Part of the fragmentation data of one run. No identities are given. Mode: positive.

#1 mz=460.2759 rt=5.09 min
m/z 119.0868;81.7% / 120.0915;16.8% / 129.0574;6.1% / 135.0857;8.5% / 281.1381;12.0% / 282.1402;6.4% / 325.7934;6.2% / 337.8410;4.7% / 415.2121;100.0% / 416.2164;27.5% / 427.9194;4.4%.

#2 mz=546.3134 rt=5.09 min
m/z 119.0868;83.4% / 119.1179;10.0% / 120.0867;17.4% / 128.0735;8.8% / 130.1634;8.4% / 132.1056;49.8% / 135.0846;11.6% / 136.0798;8.6% / 279.1281;7.3% / 281.1393;8.6% / 414.1982;8.3% / 415.2079;100.0% / 416.2112;12.8% / 434.1893;8.6%.

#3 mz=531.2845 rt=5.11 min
m/z 113.0617;4.6% / 119.0878;100.0% / 133.0686;15.9% / 135.0798;9.9% / 213.0970;5.4% / 261.1167;4.2% / 264.1252;7.6% / 351.0905;4.6% / 395.1792;4.7% / 398.2154;4.8% / 411.1894;7.8% / 415.2127;22.4% / 416.2115;12.1% / 462.1422;4.2%.

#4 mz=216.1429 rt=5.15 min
m/z 160.1269;28.8% / 187.1107;42.5% / 198.1805;20.9% / 199.1575;12.7% / 210.9155;24.2% / 216.1395;100.0%.

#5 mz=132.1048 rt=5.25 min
m/z 85.0658;15.9% / 86.0972;88.6% / 116.9715;23.3% / 132.1049;100.0%.

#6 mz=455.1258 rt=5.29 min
m/z 148.0763;14.9% / 160.0448;100.0% / 161.0441;21.3% / 162.0407;41.2% / 175.0852;16.7% / 184.0698;19.2% / 227.8814;15.1% / 266.2170;15.6% / 284.8088;20.1% / 308.1599;21.1% / 342.8076;22.2% / 360.0823;16.9% / 416.0979;49.2% / 443.2205;17.8%.

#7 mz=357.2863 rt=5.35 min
m/z 107.0884;57.3% / 115.9663;100.0% / 149.1029;52.2% / 176.1655;65.6% / 190.1729;56.7% / 207.1483;52.2% / 211.1496;83.4% / 215.1779;64.3% / 216.1843;52.9% / 217.8810;90.4% / 243.2040;70.7% / 247.1682;86.6% / 281.1356;49.7% / 345.1108;64.3%.

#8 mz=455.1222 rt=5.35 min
m/z 115.0342;25.3% / 160.0398;100.0% / 176.0542;19.8% / 176.0664;27.0% / 177.0289;21.8% / 191.0892;23.0% / 217.0607;63.5% / 259.0199;20.1% / 274.0208;21.6% / 297.0905;28.4% / 312.8027;23.9% / 333.7817;33.6% / 335.0889;34.2% / 416.0776;72.1%.

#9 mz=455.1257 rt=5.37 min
m/z 136.0750;6.5% / 160.0424;100.0% / 161.0472;7.7% / 162.0364;5.4% / 176.0675;15.0% / 202.0355;6.0% / 217.0697;7.5% / 243.0359;6.4% / 266.1221;5.6% / 338.1324;6.5% / 413.0427;6.4% / 416.0966;33.6% / 417.0977;8.6% / 438.8943;5.3%.

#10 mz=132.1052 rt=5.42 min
m/z 86.1002;22.3% / 92.0109;20.9% / 100.0155;20.7% / 100.9426;6.4% / 100.9595;8.9% / 111.0226;27.4% / 113.9659;22.7% / 115.9654;20.9% / 117.9613;21.3% / 118.9714;19.7% / 120.0269;25.0% / 125.9573;15.1% / 126.9581;18.7% / 132.1039;100.0%.

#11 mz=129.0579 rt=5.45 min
m/z 101.0611;45.0% / 111.0457;100.0% / 129.0552;37.3%.

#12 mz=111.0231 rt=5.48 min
m/z 87.0030;38.5% / 97.0127;81.2% / 99.0105;100.0% / 100.8551;23.1% / 106.0142;77.8% / 107.0150;66.7% / 111.0243;82.0%.

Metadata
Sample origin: Homo sapiens
MS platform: maXis
Preparation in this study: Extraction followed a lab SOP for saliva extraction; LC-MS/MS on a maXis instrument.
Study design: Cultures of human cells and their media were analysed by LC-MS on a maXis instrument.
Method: maXis
Material: cell culture
Project: Human cell cultures
Keywords: cell cultures, media
